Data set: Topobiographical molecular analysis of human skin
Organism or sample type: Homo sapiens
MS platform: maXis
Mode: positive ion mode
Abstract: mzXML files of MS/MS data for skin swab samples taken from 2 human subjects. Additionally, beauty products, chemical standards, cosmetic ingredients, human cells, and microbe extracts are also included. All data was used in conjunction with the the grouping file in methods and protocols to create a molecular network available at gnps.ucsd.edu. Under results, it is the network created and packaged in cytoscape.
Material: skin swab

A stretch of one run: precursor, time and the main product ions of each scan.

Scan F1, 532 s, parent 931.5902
125.092 [4] 166.990 [4] 196.996 [9]
243.177 [5] 315.166 [4] 337.148 [7]
338.149 [7] 455.326 [9] 477.309 [100]
478.309 [40] 479.315 [11] 928.689 [9]
929.199 [6] 929.735 [5]

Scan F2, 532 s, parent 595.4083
112.084 [13] 141.111 [100] 142.117 [14]
173.151 [13] 175.012 [11] 231.196 [12]
233.172 [13] 259.163 [8] 289.231 [11]
291.214 [8] 366.132 [9] 441.291 [8]
455.323 [10] 593.392 [7]

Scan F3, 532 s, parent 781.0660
117.089 [10] 173.153 [14] 175.131 [13]
255.231 [7] 283.260 [4] 313.196 [5]
325.196 [7] 338.103 [5] 339.120 [6]
365.134 [100] 366.135 [23] 429.285 [6]
772.089 [6] 778.677 [5]

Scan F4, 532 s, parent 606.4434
115.109 [33] 117.088 [24] 173.153 [64]
231.192 [17] 269.717 [17] 327.252 [16]
485.338 [15] 495.293 [16] 597.952 [100]
598.455 [45] 598.958 [28] 600.433 [43]
600.930 [16] 601.435 [19]

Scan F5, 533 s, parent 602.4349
117.090 [22] 129.053 [36] 173.152 [84]
175.131 [27] 214.155 [22] 215.126 [25]
231.193 [26] 233.171 [24] 289.234 [23]
327.250 [100] 365.130 [33] 407.295 [21]
473.307 [27] 585.438 [34]

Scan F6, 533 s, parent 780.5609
115.108 [21] 117.088 [19] 171.144 [6]
173.151 [13] 231.193 [12] 233.173 [9]
255.231 [9] 281.204 [6] 325.198 [8]
337.100 [6] 365.133 [100] 366.132 [32]
772.084 [8] 778.512 [7]

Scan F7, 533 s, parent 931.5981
123.074 [5] 175.016 [10] 196.995 [5]
315.163 [5] 337.152 [10] 338.156 [5]
387.854 [5] 415.175 [8] 456.332 [6]
477.306 [100] 478.312 [26] 928.157 [9]
929.185 [6] 929.662 [6]

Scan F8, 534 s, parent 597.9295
112.086 [27] 115.110 [36] 117.089 [32]
141.112 [100] 173.152 [80] 175.012 [20]
185.133 [20] 231.193 [22] 251.181 [19]
269.717 [38] 289.235 [21] 298.738 [51]
327.761 [28] 356.782 [25]

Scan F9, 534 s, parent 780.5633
114.850 [4] 117.091 [15] 173.156 [18]
175.131 [5] 231.190 [5] 255.227 [7]
289.239 [5] 325.194 [6] 365.134 [100]
366.137 [24] 535.591 [4] 773.112 [4]
777.638 [4] 778.681 [6]

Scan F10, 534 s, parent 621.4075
91.058 [48] 115.109 [40] 232.195 [67]
233.171 [57] 289.228 [40] 310.204 [48]
310.305 [38] 319.194 [43] 331.164 [45]
365.130 [100] 421.310 [42] 601.439 [40]
619.409 [47] 619.524 [55]

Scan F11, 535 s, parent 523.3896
98.980 [16] 141.161 [8] 145.120 [16]
146.124 [9] 243.097 [78] 244.099 [31]
365.144 [13] 383.251 [100] 384.256 [35]
385.259 [12] 479.311 [12] 479.386 [13]
509.394 [10] 521.214 [52]

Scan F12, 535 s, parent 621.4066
115.112 [72] 173.153 [88] 231.194 [63]
247.231 [47] 298.746 [48] 309.266 [65]
313.300 [52] 330.253 [43] 417.182 [43]
478.313 [50] 600.418 [42] 618.285 [53]
619.412 [100] 619.487 [73]

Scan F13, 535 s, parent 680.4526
327.075 [17] 337.103 [67] 338.105 [11]
365.134 [100] 366.136 [21] 383.138 [32]
384.145 [9] 439.199 [34] 440.205 [10]
495.263 [10] 496.267 [8] 663.451 [43]
664.455 [20] 665.455 [8]

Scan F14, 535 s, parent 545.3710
121.025 [51] 185.115 [61] 259.192 [51]
265.078 [100] 265.160 [54] 273.171 [54]
295.306 [46] 297.280 [61] 337.097 [34]
420.918 [56] 477.293 [44] 479.316 [46]
542.417 [37] 543.372 [46]

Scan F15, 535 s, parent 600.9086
115.112 [49] 173.151 [100] 214.159 [46]
231.193 [66] 233.173 [28] 243.174 [39]
270.217 [23] 272.195 [36] 272.704 [26]
301.215 [27] 365.133 [36] 597.951 [62]
598.455 [61] 598.954 [52]

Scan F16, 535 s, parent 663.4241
251.042 [27] 272.195 [25] 284.229 [27]
307.112 [28] 327.079 [89] 363.218 [25]
365.130 [41] 383.140 [100] 439.200 [44]
495.269 [62] 521.204 [29] 607.391 [47]
608.392 [26] 661.464 [50]

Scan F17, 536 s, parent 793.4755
310.277 [2] 313.235 [4] 314.238 [1]
336.178 [2] 337.102 [100] 337.194 [1]
338.105 [20] 339.110 [4] 365.127 [2]
369.155 [2] 481.274 [1] 535.324 [1]
569.257 [2] 681.379 [2]

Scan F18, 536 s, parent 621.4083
101.060 [22] 115.108 [22] 173.150 [30]
177.171 [28] 272.195 [41] 275.212 [27]
286.210 [26] 289.233 [27] 309.280 [25]
328.254 [22] 365.127 [29] 427.322 [26]
613.008 [22] 619.408 [100]

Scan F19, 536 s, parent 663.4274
251.043 [39] 327.074 [100] 328.084 [31]
365.139 [27] 366.132 [18] 383.138 [73]
384.144 [33] 439.203 [64] 440.204 [18]
495.264 [24] 496.263 [17] 551.329 [17]
607.387 [40] 661.449 [23]

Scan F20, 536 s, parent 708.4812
251.043 [3] 327.073 [9] 328.079 [2]
365.134 [100] 366.136 [34] 367.140 [8]
383.136 [13] 384.140 [5] 439.202 [11]
440.207 [5] 495.267 [9] 496.266 [5]
663.447 [14] 664.453 [12]

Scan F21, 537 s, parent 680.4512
327.073 [19] 337.102 [54] 338.104 [12]
365.134 [100] 366.137 [23] 383.137 [28]
384.142 [7] 439.200 [28] 440.204 [11]
495.265 [14] 607.390 [8] 663.450 [74]
664.456 [33] 665.456 [7]

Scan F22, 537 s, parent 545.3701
120.964 [43] 151.094 [38] 175.013 [41]
185.113 [100] 247.068 [45] 253.256 [43]
265.078 [81] 327.247 [50] 338.107 [47]
405.235 [78] 477.310 [59] 515.293 [40]
534.386 [43] 543.392 [45]

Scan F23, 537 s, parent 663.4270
251.041 [27] 327.076 [100] 328.084 [50]
337.097 [19] 365.137 [47] 383.137 [96]
384.139 [44] 439.197 [79] 495.266 [28]
521.232 [17] 551.324 [25] 607.388 [85]
608.389 [18] 609.395 [17]

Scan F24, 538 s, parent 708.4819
307.107 [2] 327.078 [4] 328.080 [3]
365.133 [100] 366.137 [26] 367.138 [7]
383.140 [9] 439.201 [12] 440.205 [3]
495.260 [8] 496.272 [2] 663.451 [13]
664.455 [11] 665.461 [4]

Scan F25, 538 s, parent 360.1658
102.966 [1] 105.012 [1] 105.032 [36]
106.034 [2] 123.043 [1] 137.057 [1]
162.956 [2] 162.978 [1] 163.074 [100]
163.876 [1] 164.078 [14] 185.088 [2]
286.284 [1] 309.196 [1]

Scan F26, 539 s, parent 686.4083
233.081 [87] 233.098 [63] 235.156 [100]
273.164 [61] 281.251 [72] 297.095 [59]
309.144 [67] 345.196 [76] 377.790 [57]
384.139 [85] 554.781 [57] 635.525 [70]
653.554 [63] 666.461 [78]

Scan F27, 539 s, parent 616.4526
111.042 [38] 129.054 [17] 201.111 [29]
255.193 [100] 256.193 [20] 273.202 [16]
327.249 [85] 328.257 [36] 329.154 [52]
455.297 [31] 473.308 [55] 474.312 [25]
599.449 [68] 600.450 [35]

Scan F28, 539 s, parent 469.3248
157.006 [7] 159.121 [6] 175.013 [100]
175.058 [9] 177.113 [7] 192.996 [7]
195.131 [11] 226.951 [7] 287.813 [7]
315.168 [27] 365.134 [11] 455.323 [21]
456.331 [14] 467.361 [7]

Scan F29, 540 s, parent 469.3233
95.049 [5] 109.099 [5] 157.002 [4]
174.944 [5] 175.013 [100] 176.017 [12]
193.025 [13] 195.134 [10] 196.139 [8]
232.044 [5] 315.173 [16] 316.164 [5]
427.355 [5] 455.332 [6]

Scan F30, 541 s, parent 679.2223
283.254 [4] 327.074 [9] 337.103 [54]
338.105 [10] 365.133 [100] 366.136 [23]
383.136 [14] 384.142 [4] 439.202 [17]
495.264 [7] 608.394 [4] 663.452 [33]
664.457 [16] 665.457 [5]
